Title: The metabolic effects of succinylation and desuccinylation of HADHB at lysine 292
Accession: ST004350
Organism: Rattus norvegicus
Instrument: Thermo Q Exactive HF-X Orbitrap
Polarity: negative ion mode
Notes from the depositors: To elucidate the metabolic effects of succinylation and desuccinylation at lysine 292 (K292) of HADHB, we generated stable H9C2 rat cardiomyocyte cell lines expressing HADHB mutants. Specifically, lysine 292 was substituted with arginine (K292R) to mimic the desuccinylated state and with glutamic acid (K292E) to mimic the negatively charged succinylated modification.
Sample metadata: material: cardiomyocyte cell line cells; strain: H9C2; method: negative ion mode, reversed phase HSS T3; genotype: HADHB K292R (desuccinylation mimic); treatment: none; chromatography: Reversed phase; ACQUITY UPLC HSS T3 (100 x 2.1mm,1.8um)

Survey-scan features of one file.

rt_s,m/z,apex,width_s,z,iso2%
45,382.7186,1.0e7,5,-,-
45,344.7308,1.0e7,4,-,-
45,576.5627,1.0e7,4,-,-
45,226.8152,9.4e6,5,-,-
45,564.5820,8.2e6,5,-,-
45,466.7205,8.0e6,13,-,-
45,460.6468,7.3e6,4,-,-
45,794.4176,6.7e6,5,-,-
45,458.6530,6.4e6,4,-,-
45,602.5874,6.2e6,7,-,-
46,384.7160,2.1e7,6,-,-
46,295.0487,1.7e7,4,-,-
46,390.7568,1.5e7,6,-,-
46,446.6702,1.5e7,6,-,-
46,500.6363,1.3e7,6,1,-
46,297.0468,6.6e6,4,-,-
47,215.0323,4.7e7,6,1,-
47,146.0448,3.7e7,4,-,-
47,330.8000,2.7e7,7,-,-
47,388.7574,2.4e7,6,-,-
47,214.8834,2.2e7,14,-,-
47,328.8034,2.1e7,7,-,-
47,418.1100,1.7e7,3,1,26
47,386.7607,1.4e7,6,-,-
47,332.7983,1.4e7,7,-,-
47,506.6720,8.2e6,13,-,-
47,504.6768,7.5e6,6,-,-
47,544.6250,7.0e6,7,-,-
47,426.7093,6.6e6,13,-,-
47,440.6810,6.5e6,5,-,-
47,204.0035,6.4e6,7,-,-
47,195.0444,4.9e7,3,1,-
47,468.6953,1.6e7,13,-,-
47,306.0770,1.1e7,3,-,-
47,133.0129,6.5e6,3,-,-
48,128.0345,2.8e7,4,-,-
48,92.9226,1.2e7,4,-,-
48,528.6511,1.0e7,15,-,-
49,290.8475,2.6e7,10,-,-
49,232.8899,2.3e7,10,-,-
49,234.8867,2.1e7,10,-,-
49,294.8417,1.5e7,10,-,-
49,116.0705,8.3e6,5,-,-
49,236.8836,7.0e6,14,-,-
49,116.9712,1.5e8,10,1,34
49,141.0160,7.1e7,5,1,-
49,178.9723,1.7e7,11,-,-
49,314.8920,1.4e7,6,-,-
49,316.8897,1.4e7,6,-,-
49,119.0337,1.4e7,11,-,-
49,256.9346,1.2e7,7,-,-
49,198.9746,1.0e7,5,-,-
49,176.9273,9.9e6,10,-,-
49,258.9312,9.0e6,4,-,-
49,374.8520,7.0e6,8,-,-
49,372.8506,6.7e6,7,-,-
50,146.9822,1.5e7,6,-,-
50,174.9303,1.2e7,15,-,-
50,236.9308,1.0e7,11,-,-
50,223.0186,6.3e6,4,-,-
50,258.9135,6.2e6,7,-,-
51,89.0234,1.2e8,6,1,-
52,412.7352,1.1e7,13,-,-
52,470.6991,9.1e6,7,-,-
52,526.6606,9.1e6,14,-,-
52,94.9892,9.0e6,17,-,-
52,528.6572,7.6e6,7,-,-
57,223.0187,8.4e6,2,-,-
58,237.0914,5.5e7,4,1,-
58,124.0061,3.8e7,4,-,-
58,145.0608,3.3e7,4,1,-
58,118.0500,1.6e7,5,-,-
58,295.0487,1.4e7,5,-,-
58,88.0393,7.8e6,5,-,-
58,402.9939,6.9e6,4,-,-
58,297.0468,6.0e6,4,-,-
58,215.0323,7.9e7,4,1,35
58,162.8382,4.2e7,4,-,-
58,160.8413,4.0e7,5,-,-
58,164.8349,1.3e7,4,-,-
58,132.0294,1.2e7,4,-,-
58,181.9653,6.8e6,5,-,-
59,78.9580,1.5e8,5,-,-
59,146.0448,7.9e7,4,1,-
59,418.1104,1.2e7,7,1,38
59,390.8024,8.3e6,8,-,-
59,392.8003,8.2e6,7,-,-
59,274.8388,7.4e6,8,-,-
59,204.0036,6.6e6,4,-,-
60,154.9273,1.6e8,10,-,-
60,132.9454,1.4e8,10,-,-
60,216.9280,6.6e7,11,-,-
60,156.9245,5.2e7,10,-,-
60,134.9423,4.9e7,10,-,-
60,212.8855,3.4e7,8,-,-
60,274.8877,2.9e7,11,-,-
60,214.8834,2.4e7,8,-,-
60,197.8077,2.1e7,11,-,-
60,332.8442,1.8e7,10,-,-
60,195.8100,1.7e7,11,-,-
60,334.8412,1.3e7,7,-,-
60,198.9173,1.1e7,11,-,-
60,276.8843,1.1e7,10,-,-
60,394.8452,1.1e7,11,-,-
60,248.8629,6.1e6,8,-,-
61,89.0234,3.2e7,4,-,-
61,96.9588,7.1e6,5,-,-
65,96.9589,2.5e7,4,-,-
65,199.8043,9.7e6,11,-,-
67,133.0129,3.3e7,5,1,-
67,96.9686,1.7e9,7,1,1
67,78.9580,2.7e8,8,-,-
67,336.8867,2.5e7,4,-,-
67,314.9044,2.3e7,7,-,-
67,434.8647,1.3e7,5,-,-
67,456.8439,1.2e7,4,-,-
67,576.8017,6.8e6,3,-,-
67,554.8244,6.5e6,2,-,-
68,194.9451,1.1e8,5,-,-
68,176.9348,3.2e7,5,-,-
68,302.5325,2.9e7,3,2,-
68,249.0392,1.2e7,4,-,-
68,134.8935,1.1e7,5,-,-
68,292.9223,7.6e6,5,-,-
68,402.0101,7.5e6,4,-,-
68,187.0387,7.3e6,6,-,-
68,412.8818,7.1e6,5,-,-
69,195.0445,4.1e8,4,1,2
69,96.9593,3.4e8,4,-,-
69,306.0772,1.4e8,4,1,-
69,426.0212,1.3e8,4,1,-
69,112.9363,8.6e7,4,-,-
69,151.0616,5.3e7,4,1,4
69,346.0562,5.2e7,4,1,-
69,402.9936,3.3e7,5,1,-
69,199.0364,2.7e7,4,-,-
69,606.0751,2.5e7,4,1,-
69,305.0679,2.3e7,4,2,-
69,540.0508,1.8e7,4,1,-
69,194.0380,1.8e7,4,-,-
69,98.9549,1.7e7,4,-,-
69,662.1010,1.3e7,4,-,-
69,442.0149,1.2e7,4,1,-
69,760.0796,1.1e7,4,-,-
69,404.0518,1.0e7,4,-,-
69,114.0265,9.8e6,4,-,-
69,565.0487,9.0e6,4,-,-
69,125.0000,8.3e6,4,-,-
69,148.0431,8.2e6,4,-,-
69,189.0334,7.5e6,4,-,-
69,278.0435,6.9e6,4,-,-
69,323.0271,6.1e6,4,-,-
69,386.0321,6.0e6,4,-,-
70,89.0234,2.6e8,5,1,1
70,128.0345,1.1e8,4,1,-
70,180.0658,4.8e7,4,1,-
70,191.0184,4.4e7,4,1,-
70,611.1445,4.2e7,4,1,17
70,279.0387,3.6e7,4,1,34
70,134.0464,2.1e7,4,1,-
70,505.9883,1.6e7,13,-,-
70,135.0299,1.1e7,5,-,-
70,243.0623,1.1e7,6,-,-
70,216.9183,8.3e6,4,-,-
70,114.9319,7.1e6,4,-,-
70,145.0130,7.1e6,4,-,-
70,444.0329,7.0e6,3,-,-
70,111.0187,6.2e6,7,-,-
70,168.0460,2.1e8,5,1,1
70,266.0224,4.0e7,6,1,-
70,204.0223,2.2e7,5,1,37
72,226.0044,1.0e7,5,-,-
72,88.0393,8.0e6,68,-,-
72,114.0552,7.3e6,41,-,-
73,137.1301,3.1e8,5,1,1
73,130.0862,2.0e8,7,1,-
74,267.0734,1.3e7,10,1,-
76,117.0181,1.1e7,14,-,-
79,180.0659,1.3e7,4,-,-
88,178.9722,1.4e7,56,-,-
88,365.1354,6.5e6,10,1,-
89,116.9712,8.8e6,58,-,-
90,302.0651,3.0e7,8,1,32
90,326.1094,1.1e7,8,1,-
91,134.0464,1.7e7,9,1,-
92,115.0390,5.3e7,14,1,1
98,89.0235,5.2e7,38,-,-
98,87.0078,1.2e7,49,-,-
101,98.0237,6.1e6,41,-,-
106,164.0710,2.3e8,10,1,1
106,246.0745,1.5e7,11,1,-
106,222.0296,1.2e7,10,1,35
106,284.0308,1.1e7,10,1,-
106,351.1328,6.1e6,7,1,-
112,141.0158,4.9e7,171,-,-
112,117.0546,1.1e7,11,1,-
116,87.0078,1.2e7,4,-,-
121,101.0232,1.5e7,285,-,-
122,83.0241,6.3e6,9,-,-
123,218.1029,9.6e7,8,1,1
